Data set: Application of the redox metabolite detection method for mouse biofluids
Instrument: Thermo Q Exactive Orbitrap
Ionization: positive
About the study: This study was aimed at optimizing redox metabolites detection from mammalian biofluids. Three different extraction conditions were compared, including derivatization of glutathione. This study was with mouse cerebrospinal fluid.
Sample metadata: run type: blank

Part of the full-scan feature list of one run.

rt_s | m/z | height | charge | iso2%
1021 | 143.040 | 3.5e5 | - | -
1022 | 74.096 | 6.7e6 | - | -
1022 | 114.091 | 6.2e5 | - | -
1022 | 135.102 | 5.5e5 | - | -
1027 | 139.123 | 4.9e5 | - | -
1030 | 114.091 | 6.3e5 | - | -
1036 | 139.018 | 9.6e4 | - | -
1042 | 139.123 | 4.5e5 | - | -
1052 | 74.096 | 6.5e6 | - | -
1055 | 114.091 | 6.5e5 | - | -
1057 | 171.149 | 1.2e6 | - | -
1057 | 297.960 | 1.2e5 | - | -
1058 | 374.903 | 1.5e5 | - | -
1058 | 139.018 | 1.1e5 | - | -
1060 | 143.040 | 3.5e5 | - | -
1064 | 139.018 | 8.1e4 | - | -
1067 | 114.091 | 6.5e5 | - | -
1067 | 139.123 | 6.1e5 | - | -
1067 | 135.102 | 5.5e5 | - | -
1067 | 102.128 | 3.2e5 | - | -
1069 | 74.096 | 7.3e6 | - | -
1073 | 74.097 | 5.1e6 | - | -
1083 | 139.018 | 8.5e4 | - | -
1089 | 74.096 | 5.8e6 | - | -
1089 | 139.123 | 5.4e5 | - | -
1102 | 74.096 | 6.2e6 | - | -
1104 | 139.018 | 1.0e5 | - | -
1105 | 351.937 | 1.2e5 | - | -
1110 | 74.096 | 5.9e6 | - | -
1110 | 171.149 | 1.2e6 | - | -
1116 | 74.096 | 6.0e6 | - | -
1117 | 114.091 | 6.6e5 | - | -
1120 | 143.040 | 3.5e5 | - | -
1122 | 139.123 | 5.7e5 | - | -
1131 | 74.096 | 6.6e6 | - | -
1134 | 233.967 | 1.1e5 | - | -
1135 | 74.097 | 6.0e6 | - | -
1138 | 274.994 | 1.2e5 | - | -
1140 | 143.040 | 3.6e5 | - | -
1143 | 114.091 | 6.3e5 | - | -
1147 | 114.091 | 6.5e5 | - | -
1149 | 74.096 | 7.0e6 | - | -
1153 | 139.018 | 8.5e4 | - | -
1161 | 114.091 | 6.2e5 | - | -
1167 | 139.123 | 6.4e5 | - | -
1172 | 139.123 | 6.4e5 | - | -
1175 | 139.018 | 8.3e4 | - | -
1176 | 74.097 | 7.0e6 | - | -
1176 | 114.091 | 6.4e5 | - | -
1190 | 74.096 | 6.9e6 | - | -
1197 | 139.123 | 5.8e5 | - | -
1202 | 114.091 | 6.4e5 | - | -
1203 | 128.953 | 8.3e5 | - | -
1205 | 143.040 | 3.3e5 | - | -
1220 | 75.100 | 2.7e5 | - | -
1221 | 139.123 | 6.0e5 | - | -
1224 | 128.953 | 1.2e6 | 1 | -
1227 | 74.097 | 5.7e6 | - | -
1229 | 143.040 | 3.1e5 | - | -
1233 | 114.091 | 6.3e5 | - | -
1236 | 139.123 | 5.3e5 | - | -
1245 | 128.953 | 1.9e6 | - | -
1256 | 128.953 | 2.4e6 | - | -
1256 | 114.091 | 6.1e5 | - | -
